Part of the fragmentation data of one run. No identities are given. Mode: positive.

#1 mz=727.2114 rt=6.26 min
156.9469/72
175.9585/51
191.0970/62
200.0901/56
215.0907/53
244.9304/54
246.0842/53
250.9315/65
287.1367/75
291.2387/71
308.0111/59
359.2077/46
370.9235/53
371.1708/100
372.1786/85
385.1868/59
399.1703/60
403.3285/62
414.1157/93
451.2759/57
464.3062/49
481.2520/47
520.1137/54
537.3571/46
622.0705/53
640.8850/47
714.1461/60
719.6668/49

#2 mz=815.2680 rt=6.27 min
301.1381/5
537.3936/100
538.3937/36
539.3953/14
540.4070/6

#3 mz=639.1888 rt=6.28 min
111.0417/91
124.0851/60
142.0585/47
153.0553/100
155.0701/46
171.0657/59
172.0651/52
186.1012/51
199.0974/46
214.1141/55
215.0873/49
217.0656/49
265.8805/56
303.1717/48
325.8385/46
347.1595/47
355.3556/54
365.1889/81
372.1436/46
385.1824/64
407.2191/56
412.0731/49
453.0920/67
553.3088/74
554.3032/60
567.3137/65
606.4052/51
629.3842/48

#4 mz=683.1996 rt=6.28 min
111.0430/69
186.0849/61
215.0850/69
244.1337/82
262.1100/55
278.2693/55
301.1375/56
310.1877/63
329.3759/71
331.1664/58
365.1354/100
371.1422/61
371.1692/61
373.1540/58
375.1824/69
383.1390/61
401.1711/65
401.4562/61
403.9484/60
405.1573/63
443.2159/58
450.2409/56
517.1135/60
522.9364/77
533.2224/97
538.3931/92
553.3640/69
598.3405/68

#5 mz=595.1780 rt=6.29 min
111.0441/44
112.0487/35
139.0757/21
142.0641/30
154.0631/22
155.0689/73
156.0756/21
157.0840/22
171.0645/74
188.0640/22
199.0932/22
200.0957/34
215.0923/49
243.1184/80
286.1969/24
303.1452/26
321.2021/21
331.1747/65
332.1633/28
347.1733/24
419.8873/21
444.2853/24
470.3732/21
509.2733/100
510.2688/44
523.2909/32
532.3865/28
562.7912/22

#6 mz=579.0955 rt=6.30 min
168.9363/8
170.9367/9
182.0805/13
188.0695/16
226.0534/12
239.0913/9
240.1172/9
240.9618/9
241.1824/9
242.9505/7
243.9598/11
246.0844/11
297.2485/12
299.1998/9
301.1393/100
302.1432/14
322.8779/9
361.9405/14
365.1927/9
372.1625/8
401.2372/10
411.1394/9
539.3433/10
556.1301/9
563.3154/8
575.4008/9
575.8121/8
577.3773/19

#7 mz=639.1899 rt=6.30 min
110.0345/59
139.0455/91
155.0668/97
156.0706/55
163.9016/63
171.0564/64
171.1006/55
178.1939/75
181.9516/68
202.0772/57
213.1165/67
218.9700/60
230.2017/61
261.1766/55
262.0876/60
271.1509/91
287.1467/65
302.1401/100
303.1442/61
319.1551/64
347.1615/64
365.1969/68
371.1743/72
387.1937/59
392.6998/57
579.3276/56
579.4522/61
581.2550/60

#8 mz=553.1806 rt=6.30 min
111.0955/4
127.0354/4
140.9435/4
141.0475/4
142.0515/4
155.0702/4
157.8910/3
186.0796/3
200.0988/4
214.1230/4
240.1049/4
241.8536/4
271.1452/3
288.1564/3
303.1353/4
330.9710/4
362.8763/3
376.1745/4
390.4195/4
425.2169/4
431.9629/3
444.1469/4
465.2437/24
466.2577/5
505.5656/4
533.6639/4
550.9232/4
551.3546/100

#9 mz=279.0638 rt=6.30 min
101.9465/8
108.0456/4
110.0073/2
114.0305/5
119.0862/7
121.0297/28
122.0363/6
131.0485/5
139.1371/2
143.0709/4
149.0238/100
150.0269/11
163.0644/6
167.0352/6
187.1998/2
220.1171/4
238.1321/3
266.1729/6
268.7573/3

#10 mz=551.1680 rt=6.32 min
111.0429/42
111.9655/29
112.0539/26
116.9649/26
126.0637/25
142.0632/28
157.0764/26
171.0616/28
178.9516/26
183.0887/33
186.0835/25
186.1037/26
199.1004/37
243.9469/26
246.1090/26
263.0159/25
287.1477/29
303.1407/28
354.0845/26
388.2472/26
425.2148/26
458.7773/26
465.2446/100
483.8529/27
495.1119/31
517.3845/41
519.3692/28
548.3279/26

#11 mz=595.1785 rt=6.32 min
126.9546/72
135.1143/88
139.0664/65
155.0670/75
215.0993/93
221.8505/67
229.1125/82
257.1263/75
259.1120/63
288.1593/100
320.7031/84
321.1987/56
331.1772/77
347.1566/61
348.1660/65
358.1822/60
371.1762/53
372.1777/72
376.2163/58
402.2657/61
419.0957/61
469.2352/58
478.9273/65
509.2346/60
509.2652/96
537.3798/58
538.4230/90
552.8438/54

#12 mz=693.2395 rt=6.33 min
177.1007/50
213.0086/36
213.1190/68
231.1686/59
270.1910/31
276.0589/46
371.1549/100
372.1738/59
409.1527/60
419.1976/39
427.8232/35
432.3014/38
434.8833/38
440.1411/44
443.1861/40
447.8448/43
461.0522/49
461.7191/40
491.2490/30
537.3947/50
539.4025/33
545.2703/40
565.2150/38
599.4600/36
685.9377/46
690.4697/45
690.5063/72
691.4480/36

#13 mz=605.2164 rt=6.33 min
135.0010/44
182.0560/40
221.0183/40
248.8580/48
270.0210/47
317.8687/41
323.8293/60
326.8484/47
327.1903/38
331.0971/46
369.2118/37
374.0576/39
423.0449/45
426.4987/38
429.4137/36
433.9582/40
437.2231/100
442.7337/53
447.4869/36
526.1722/40
537.4070/69
537.4136/51
538.4199/41
567.3083/37
600.6545/38
602.3434/40
603.3702/46
605.2219/61

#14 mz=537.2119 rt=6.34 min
145.9655/62
165.0906/62
176.1694/69
186.0898/79
188.0661/100
223.0910/69
228.2213/66
234.9978/84
242.1748/74
264.9557/78
273.1200/81
279.1571/84
280.9175/78
320.2608/97
331.1582/88
364.1805/81
369.2058/60
370.2100/69
371.1411/60
391.9968/67
412.8116/81
478.2517/67
481.1669/64
492.0823/72
533.3633/72
533.3956/66
535.4153/72
537.2128/67

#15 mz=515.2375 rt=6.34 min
101.0059/16
104.9957/29
114.8605/13
115.0221/28
128.9468/14
133.0355/16
143.0159/100
144.0184/16
145.0100/12
145.0292/16
151.0146/14
161.0597/11
162.0007/16
175.9502/11
177.0634/22
183.0965/11
196.0256/10
278.8564/11
289.2071/10
291.0887/8
293.1466/13
322.0513/11
335.2161/10
371.1553/22
372.1694/17
373.1530/13
416.9994/9
466.3444/9

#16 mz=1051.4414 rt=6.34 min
537.3925/100
538.3960/31
539.3913/11

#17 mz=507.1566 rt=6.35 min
127.0419/28
142.0605/60
168.9720/32
171.0598/29
180.0419/32
183.9809/27
188.8640/34
202.0228/29
217.0533/29
217.9985/31
231.1077/33
233.0634/36
248.1924/28
261.2014/27
321.1661/31
371.1691/55
381.1719/50
381.1942/47
421.2147/100
422.2010/28
422.2317/30
435.2314/60
437.0560/36
437.1434/29
440.1404/27
458.1544/30
468.6854/29
505.5774/27

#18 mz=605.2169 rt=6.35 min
133.8908/38
174.8457/31
177.1084/35
219.1843/31
228.2183/44
288.1043/30
311.2323/44
315.1921/100
374.3265/31
383.1497/31
429.3512/31
435.6716/35
437.2266/38
446.9685/30
460.2997/33
490.7543/37
506.3743/31
517.3429/34
538.3900/52
539.4109/44
542.3501/30
547.8611/35
560.1343/28
579.0719/28
580.2075/35
596.7432/29
597.2003/36
600.2391/42

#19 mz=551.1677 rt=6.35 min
111.0385/50
154.0849/50
155.0697/58
156.0676/56
163.1147/64
177.1163/44
186.0916/89
199.0996/92
209.0273/43
227.1192/60
246.9805/67
262.1093/53
271.1533/46
272.0487/53
283.8674/65
303.1362/49
315.1348/56
331.1878/47
352.1765/67
368.0534/44
425.2577/58
465.2423/100
466.2885/54
489.3092/47
509.0560/56
523.1080/57
531.3383/46
547.3814/61

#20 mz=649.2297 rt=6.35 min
115.0867/100
135.0678/86
140.9383/66
148.9210/72
176.0426/100
242.9311/86
311.2534/72
323.2525/98
342.1901/22
353.2867/58
371.1734/72
383.2237/70
386.1787/44
386.4447/42
441.2978/76
472.7876/86
480.2734/64
481.2814/74
481.7487/74
484.2507/54
533.1060/66
534.5269/22
537.3882/94
563.3561/44
586.2589/48
601.3806/64
647.4141/64
647.4503/48

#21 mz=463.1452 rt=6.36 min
111.0439/68
127.0396/59
129.0485/52
171.0662/76
176.1086/44
211.9668/64
213.9738/61
216.0399/51
227.9748/61
260.1122/69
276.9653/59
289.1496/61
294.8324/49
337.1578/100
338.1705/73
365.1420/60
371.1526/52
375.0662/63
377.1859/61
378.1974/63
379.1165/52
381.3558/55
385.3148/60
391.2149/45
401.0844/61
401.1598/52
438.2343/52
458.9599/55

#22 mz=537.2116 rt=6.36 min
125.0579/43
144.9592/32
149.1326/41
180.9807/29
182.1205/36
189.0503/36
198.9823/36
223.1032/31
239.0909/33
255.1292/27
256.0711/27
258.1838/41
277.1479/43
287.7979/33
291.1230/36
311.0923/27
315.2095/26
335.0381/30
354.1069/36
369.1986/100
371.1685/26
371.2414/45
385.1670/33
403.1883/41
404.9366/29
428.3586/29
438.2350/26
508.8637/29

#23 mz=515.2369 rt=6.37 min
105.0003/24
105.0380/10
115.0217/30
117.0165/13
119.0186/12
127.0398/13
133.0321/11
135.0319/12
143.0151/100
143.1397/14
144.9207/12
145.0126/9
161.0347/10
173.0925/9
221.1159/12
234.9849/9
239.0878/9
240.9070/14
297.2676/9
330.2104/9
349.1768/10
371.1689/12
396.3122/10
446.2542/10
449.2864/9
456.8567/10
512.3265/15
513.3396/11

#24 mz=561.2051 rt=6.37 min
172.9275/100
175.1014/62
245.1202/59
249.1720/51
267.1506/61
268.9820/72
293.1777/52
315.2059/62
337.1105/51
343.8641/57
355.3927/49
358.0880/87
385.4678/57
394.2308/87
416.2160/57
417.1097/61
431.0319/57
436.3247/51
436.9943/90
481.0289/59
501.2332/57
502.3121/66
513.8232/61
519.0154/66
527.6570/61
537.1445/59
543.2412/82
559.3651/74

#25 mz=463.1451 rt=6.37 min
98.9741/56
110.9275/66
135.0079/51
147.0811/68
154.1864/62
155.0625/83
162.9777/52
169.0842/56
186.0847/51
189.0229/56
199.0918/68
231.0506/51
291.0280/49
295.0072/51
365.1540/58
366.1511/46
378.2031/46
379.1636/63
391.1506/72
397.0970/51
401.1527/56
405.2209/59
419.1780/100
443.2908/51
456.0700/58
460.2685/55
460.4328/52
461.2958/59

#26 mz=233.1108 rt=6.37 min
103.0586/9
103.0849/9
106.0757/9
107.0847/14
111.0953/10
117.0709/9
121.0605/10
121.0990/9
131.0885/17
132.9071/9
133.0656/20
133.1033/20
145.0648/16
146.0712/14
147.1183/11
158.0758/11
158.1083/11
159.1171/22
161.0950/32
162.0935/8
165.0525/10
185.1329/9
187.1198/13
188.1486/10
189.1762/10
201.1243/16
217.1573/100
218.1631/9

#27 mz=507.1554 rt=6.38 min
107.8820/100
142.0631/65
185.0761/80
191.0092/81
191.0340/85
204.0167/85
208.0332/93
212.0048/89
215.0818/91
223.9989/76
229.0583/72
230.1167/70
243.1176/76
243.2262/76
250.1438/81
318.0746/83
334.2153/78
337.0447/65
362.2238/72
371.1519/81
381.3098/70
387.1655/80
401.0929/83
429.4096/91
437.1524/80
437.2523/67
454.2527/74
459.1525/78

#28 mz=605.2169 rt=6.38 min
108.8662/14
170.1618/15
171.8118/16
173.8264/14
178.9356/18
196.9381/15
214.0935/19
228.8655/16
295.1131/14
315.1899/48
316.1890/21
316.2138/18
332.2679/19
356.8838/25
371.1522/18
374.3040/17
436.9693/19
444.7586/19
485.0620/24
493.2183/19
499.1100/22
536.9231/16
537.3921/100
538.3979/29
539.3978/18
580.0118/22
597.3665/23
603.3452/23

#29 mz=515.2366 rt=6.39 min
98.8851/12
104.9991/41
107.0136/14
115.0212/23
119.0166/11
133.0289/14
133.0909/15
135.0312/13
143.0167/100
144.0229/15
145.0104/12
148.0822/14
161.0259/15
173.0764/13
262.9194/11
263.1324/16
277.1415/16
278.0734/13
282.9500/14
298.8416/11
301.1478/12
330.2108/12
350.1597/12
365.2076/13
372.1512/13
425.4681/11
451.0435/11
473.3559/14

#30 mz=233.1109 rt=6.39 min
107.0847/22
117.0662/47
128.0630/21
129.0684/18
130.0773/21
131.0803/18
133.0742/18
133.1013/33
135.1214/29
139.1534/25
141.0828/20
145.0655/21
145.1039/27
159.1237/24
161.0952/39
162.0918/21
163.1075/18
173.1345/21
175.1033/29
184.1244/19
187.0908/26
187.1098/40
189.1246/18
201.0627/21
201.1191/22
217.1592/100
218.0314/19
218.1724/22

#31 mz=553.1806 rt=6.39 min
111.0413/39
155.0701/25
196.1097/24
199.0948/21
226.1729/20
226.9488/22
260.1257/22
292.9736/20
306.1453/23
322.9349/21
323.1996/25
325.9749/22
340.9996/20
360.8808/24
411.2936/21
415.1371/21
448.1570/20
450.1648/26
465.2331/32
474.3567/18
506.2591/20
523.9564/22
532.4734/33
550.3297/27
550.6332/23
551.2732/19
551.3501/100
551.6331/18

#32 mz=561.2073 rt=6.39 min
165.8181/61
193.0890/32
217.1975/52
238.1412/84
238.1627/52
239.1743/69
240.9227/50
256.0968/47
265.1930/37
311.1559/63
315.1992/63
341.1756/53
355.1493/74
371.1555/52
371.2035/34
372.1627/29
377.0587/64
449.0001/50
487.5862/39
501.5948/42
521.2492/47
529.4466/73
538.1742/55
546.0333/29
552.1240/35
555.6135/42
556.3221/27
559.3944/100

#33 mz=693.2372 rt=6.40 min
111.0409/68
193.1250/57
270.9771/50
301.1547/71
302.9084/54
311.1874/42
311.9252/46
336.8040/42
371.1651/100
372.1857/54
375.2406/51
385.1947/51
387.0876/56
410.2368/46
414.2900/40
472.4167/57
473.1351/44
505.8025/62
537.3874/47
539.4169/43
567.1193/56
605.1462/46
605.4302/44
611.3603/42
625.3612/47
649.8597/50
690.3240/47
691.4583/47

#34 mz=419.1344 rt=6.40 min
199.0948/83
293.1235/65
333.1613/43
338.8305/100
372.2817/72
380.1568/72
417.3175/39

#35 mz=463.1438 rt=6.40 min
95.8647/70
103.0547/79
109.0429/70
110.9738/96
149.0915/86
156.0407/59
171.0667/100
183.9921/59
188.2058/59
218.0637/63
222.9400/71
234.0708/73
247.1344/100
264.8301/86
274.9063/79
292.1056/80
296.9832/59
302.1572/84
337.1364/64
365.1436/64
371.1459/64
386.0038/88
391.7693/79
403.2486/63
405.7103/66
417.1224/95
425.8130/80
437.1945/84

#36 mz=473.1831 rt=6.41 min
128.1054/64
138.0544/76
167.1044/46
172.1094/58
183.1399/66
217.1945/58
253.1115/92
268.1080/59
283.6936/42
301.1131/78
305.1674/75
307.1384/73
311.0363/80
318.0641/61
322.9097/86
333.8553/56
366.1779/100
369.3879/44
373.9231/46
375.9120/68
377.3329/69
385.1633/64
389.9158/66
390.1831/75
391.7100/53
404.2042/59
407.2991/44
470.2560/90

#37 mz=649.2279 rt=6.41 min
135.0103/66
151.0467/100
165.9897/66
183.8679/56
259.1570/76
289.0994/60
323.2674/56
339.1601/50
350.1558/53
350.6662/68
367.9739/49
371.1568/56
390.8320/59
404.1802/51
406.3076/68
407.2228/47
441.3029/47
445.3387/60
451.9652/79
456.1128/60
538.3771/51
553.2986/62
573.9121/47
576.3893/66
584.1849/46
627.3383/57
640.7539/47
647.4465/60

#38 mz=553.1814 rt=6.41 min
112.0477/66
153.9641/59
155.1146/67
173.1004/56
199.0947/35
199.1200/56
207.0555/55
242.1009/44
256.1476/50
282.2038/46
283.2680/56
288.3182/54
295.7325/27
313.1688/43
365.1998/64
417.1506/97
431.7266/6
452.4477/48
473.3208/41
474.3478/57
495.2982/29
507.3879/64
519.3195/56
532.3675/39
542.8519/41
551.3525/100
551.6208/51

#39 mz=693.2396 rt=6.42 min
199.0894/82
227.1346/76
240.9565/82
245.0393/80
356.2413/71
359.1548/45
371.1627/82
373.1653/73
381.4188/64
386.1952/51
387.1422/49
403.1445/56
419.8500/58
449.3204/65
459.3702/78
474.7119/71
496.1268/47
502.9728/51
531.8212/95
537.3820/55
537.5277/65
538.3955/55
545.1357/75
616.3848/100
617.3833/51
623.7990/64
638.2223/67
659.8161/45

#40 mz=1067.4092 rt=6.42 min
146.1004/29
233.1216/31
281.9397/27
311.0153/31
313.1887/49
361.3609/21
371.1419/18
420.0662/21
437.1776/23
466.2293/18
479.1628/31
509.0660/27
511.9665/20
517.7424/22
551.3243/20
552.4885/24
553.0219/31
553.3734/100
554.3642/47
555.3566/29
555.9323/21
556.3635/27
619.3035/23
619.8188/24
644.0933/20
693.2760/19
807.4022/19
853.6210/27

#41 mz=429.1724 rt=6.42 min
128.9583/19
163.1099/31
173.9813/33
178.0848/18
190.1219/29
204.1476/26
214.8631/22
215.1783/32
241.0616/20
246.3090/23
247.0248/17
256.1795/25
261.1260/30
262.8031/24
263.8301/21
311.2915/100
311.3312/21
312.3223/9
317.3227/21
324.3024/11
325.2457/29
335.7527/10
345.6528/22
386.2656/24
402.8329/27
407.1425/20
427.2967/21
427.3255/17

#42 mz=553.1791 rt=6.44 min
108.0827/30
153.0862/35
189.1297/43
199.0891/26
200.0957/35
233.8393/32
235.9960/25
241.1357/50
279.1496/30
280.2380/32
280.8747/37
283.2599/28
296.9659/26
298.1606/26
299.1512/30
353.8076/32
355.0891/34
403.1725/28
419.1774/24
427.3173/30
467.2139/43
473.3427/28
491.0948/34
535.7941/24
548.5099/20
550.6516/30
551.3455/100
551.6234/31

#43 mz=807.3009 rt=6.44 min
235.7484/3
293.1668/3
418.2936/2
500.3205/2
508.8056/2
537.3932/100
538.3980/44
539.3937/17
540.4167/3

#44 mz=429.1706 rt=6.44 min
139.0759/51
158.9629/56
159.8474/56
161.0980/42
169.1017/38
173.0952/38
181.1228/30
182.0642/36
192.9230/36
235.0064/53
236.1305/31
259.0097/41
266.0005/6
293.1609/54
311.2933/100
311.3242/60
312.2969/89
322.7738/64
338.2115/35
363.3006/50
370.8544/56
371.1611/63
386.1287/74
427.0787/45
427.3419/30

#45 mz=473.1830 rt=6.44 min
116.0583/72
116.8638/81
122.1131/74
159.1160/81
189.0340/75
191.1028/95
197.0835/58
202.0685/53
207.0527/40
214.1315/58
217.8315/81
225.0787/86
262.0357/56
270.3188/54
304.0142/70
311.2961/53
329.2168/75
365.1161/54
368.1840/100
391.1744/65
405.1691/98
417.2970/72
447.3777/63
459.1613/53
467.4291/56
467.7131/77
471.2164/61
471.2536/63

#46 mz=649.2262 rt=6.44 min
123.0099/85
126.0637/80
135.0057/56
143.0684/84
143.0835/72
177.1644/54
186.0875/82
221.0036/82
226.9435/77
249.1753/72
265.0697/64
303.1195/56
317.9079/80
323.2567/54
339.1528/52
371.1550/100
374.2926/56
377.1861/56
379.2051/75
380.2086/67
381.2556/72
404.1802/57
405.1731/64
547.2987/54
602.4023/74
610.0763/66
647.4092/69
647.4342/56

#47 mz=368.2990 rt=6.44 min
121.0663/23
121.0991/20
137.0786/18
142.1604/20
144.1779/33
146.9099/14
156.1741/18
157.1838/18
167.0273/12
184.7974/20
208.0333/20
218.8696/14
222.9013/19
232.9788/13
236.1244/16
241.0925/13
242.0948/6
254.2845/34
255.2888/17
256.2988/100
257.3010/32
267.2224/17
280.0977/20
282.2707/18
283.2546/17
286.9883/21
318.8064/19
336.8549/10

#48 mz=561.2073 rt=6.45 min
99.0435/2
101.0621/2
125.0891/2
133.1459/3
173.0507/3
178.0928/2
181.0498/5
181.7957/4
222.1412/3
249.2287/2
255.0881/3
284.1463/2
292.2519/2
293.0961/3
293.1711/100
294.1744/21
295.0552/2
312.2836/3
320.7567/2
360.8579/2
455.3268/3
476.1353/3
503.2585/2
510.5894/2
534.3716/2
537.9708/2
552.3903/2
559.4056/2

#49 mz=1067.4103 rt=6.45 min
107.9772/23
144.9264/17
221.1220/15
265.9583/21
313.1671/31
327.9109/15
347.8728/18
371.1607/16
387.1423/15
422.0796/20
422.3127/20
464.9152/15
521.8398/19
537.3956/20
538.3918/14
547.1311/16
553.3589/100
554.3693/20
555.3782/28
579.1210/16
602.0848/17
604.8570/17
646.8441/16
650.0973/18
654.1893/14
693.0403/22
849.3235/16
867.4052/17

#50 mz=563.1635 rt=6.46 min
99.0431/2
104.9015/2
142.0419/2
181.0447/3
182.0509/3
280.1149/2
291.2185/2
293.1187/2
293.1715/100
293.2309/2
293.2580/2
294.1751/23
295.1807/4
296.0853/2
296.7363/2
363.1529/2
449.1984/2
561.3978/65

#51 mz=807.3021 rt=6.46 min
293.1728/3
369.2072/2
537.3946/100
538.3959/37
539.3949/10
540.3891/3

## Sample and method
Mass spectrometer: maXis
This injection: run type: standard; extract: methanol; material: 2-(2-Methoxy-phenyl)-5-oxo-tetrahydro-furan-3-carboyl-lupinine; method: Bruker maXis qTOF, C18, positive ESI, data-dependent MS/MS
Data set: Pretwick Phytochemical Library (NIH)
